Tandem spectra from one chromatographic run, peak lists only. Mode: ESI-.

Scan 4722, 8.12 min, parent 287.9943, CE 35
* peak_mz: 59.0134, height: 100

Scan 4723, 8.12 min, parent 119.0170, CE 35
* peak_mz: 59.0134, height: 100

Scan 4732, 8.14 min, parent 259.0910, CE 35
* peak_mz: 74.0243, height: 76
* peak_mz: 118.0504, height: 100

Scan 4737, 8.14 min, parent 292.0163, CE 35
* peak_mz: 74.0243, height: 50
* peak_mz: 118.0504, height: 100

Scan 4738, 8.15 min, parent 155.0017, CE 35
* peak_mz: 59.0134, height: 100

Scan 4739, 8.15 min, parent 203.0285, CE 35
* peak_mz: 61.9880, height: 100
* peak_mz: 74.0243, height: 9
* peak_mz: 118.0504, height: 4

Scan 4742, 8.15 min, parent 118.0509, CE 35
* peak_mz: 59.0134, height: 100

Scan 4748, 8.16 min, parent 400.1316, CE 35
* peak_mz: 74.0244, height: 19
* peak_mz: 118.0505, height: 100
* peak_mz: 259.0908, height: 36

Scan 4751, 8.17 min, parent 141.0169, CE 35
* peak_mz: 59.0134, height: 100

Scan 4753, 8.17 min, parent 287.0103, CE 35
* peak_mz: 59.0134, height: 100
* peak_mz: 68.9953, height: 49
* peak_mz: 112.9850, height: 60
* peak_mz: 137.0305, height: 5
* peak_mz: 143.9517, height: 5
* peak_mz: 182.9625, height: 9
* peak_mz: 214.9137, height: 7
* peak_mz: 232.9238, height: 20
* peak_mz: 244.9990, height: 6
* peak_mz: 260.3248, height: 6

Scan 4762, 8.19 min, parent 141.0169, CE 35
* peak_mz: 59.0134, height: 100
* peak_mz: 60.0168, height: 98

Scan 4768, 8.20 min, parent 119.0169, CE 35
* peak_mz: 59.0134, height: 100

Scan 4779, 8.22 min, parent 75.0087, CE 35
* peak_mz: 53.4191, height: 20
* peak_mz: 58.5406, height: 21
* peak_mz: 59.2386, height: 20
* peak_mz: 60.3306, height: 19
* peak_mz: 65.7579, height: 21
* peak_mz: 75.0084, height: 100

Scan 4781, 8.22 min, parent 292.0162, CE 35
* peak_mz: 74.0243, height: 50
* peak_mz: 118.0504, height: 100

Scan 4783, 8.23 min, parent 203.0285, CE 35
* peak_mz: 61.9879, height: 100
* peak_mz: 74.0244, height: 9
* peak_mz: 118.0504, height: 6

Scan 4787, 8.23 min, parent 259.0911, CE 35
* peak_mz: 74.0244, height: 69
* peak_mz: 118.0504, height: 100

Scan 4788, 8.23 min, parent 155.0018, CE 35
* peak_mz: 59.0134, height: 100

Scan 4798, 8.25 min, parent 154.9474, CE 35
* peak_mz: 59.0134, height: 100

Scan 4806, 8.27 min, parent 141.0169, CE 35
* peak_mz: 59.0134, height: 100

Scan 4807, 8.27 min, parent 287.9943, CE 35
* peak_mz: 59.0134, height: 100

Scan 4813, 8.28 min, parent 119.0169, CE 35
* peak_mz: 59.0134, height: 100

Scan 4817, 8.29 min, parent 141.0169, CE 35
* peak_mz: 59.0134, height: 100
* peak_mz: 60.0168, height: 95

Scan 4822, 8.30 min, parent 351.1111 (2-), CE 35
* peak_mz: 96.9596, height: 6
* peak_mz: 126.0555, height: 17
* peak_mz: 130.0504, height: 12
* peak_mz: 213.1236, height: 30
* peak_mz: 257.1134, height: 5
* peak_mz: 278.0687, height: 10
* peak_mz: 279.0763, height: 100
* peak_mz: 280.0796, height: 10
* peak_mz: 351.1098, height: 16
* peak_mz: 445.1067, height: 22

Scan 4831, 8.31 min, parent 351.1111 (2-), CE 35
* peak_mz: 96.9596, height: 6
* peak_mz: 126.0555, height: 18
* peak_mz: 130.0504, height: 14
* peak_mz: 213.1236, height: 28
* peak_mz: 278.0687, height: 11
* peak_mz: 279.0763, height: 100
* peak_mz: 280.0796, height: 19
* peak_mz: 351.1098, height: 11
* peak_mz: 445.1066, height: 20
* peak_mz: 446.1098, height: 6

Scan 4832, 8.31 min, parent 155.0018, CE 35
* peak_mz: 59.0134, height: 100

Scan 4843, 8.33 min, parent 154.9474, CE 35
* peak_mz: 59.0134, height: 100

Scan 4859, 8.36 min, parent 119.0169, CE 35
* peak_mz: 59.0134, height: 100

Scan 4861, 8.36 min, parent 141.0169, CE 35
* peak_mz: 59.0134, height: 100

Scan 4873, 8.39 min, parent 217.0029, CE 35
* peak_mz: 59.0134, height: 100
* peak_mz: 174.9916, height: 4

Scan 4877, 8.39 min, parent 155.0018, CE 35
* peak_mz: 59.0134, height: 100

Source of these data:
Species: Homo sapiens
MS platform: Thermo Orbitrap Fusion Lumos Tribrid
This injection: clinical group: leukemia, long-term responder to CD19 CAR T therapy; treatment: CD19 CAR T cell therapy; material: bone marrow serum; time: day 28 after CAR T infusion; method: HILIC negative; sample source: Bone marrow serum
Project: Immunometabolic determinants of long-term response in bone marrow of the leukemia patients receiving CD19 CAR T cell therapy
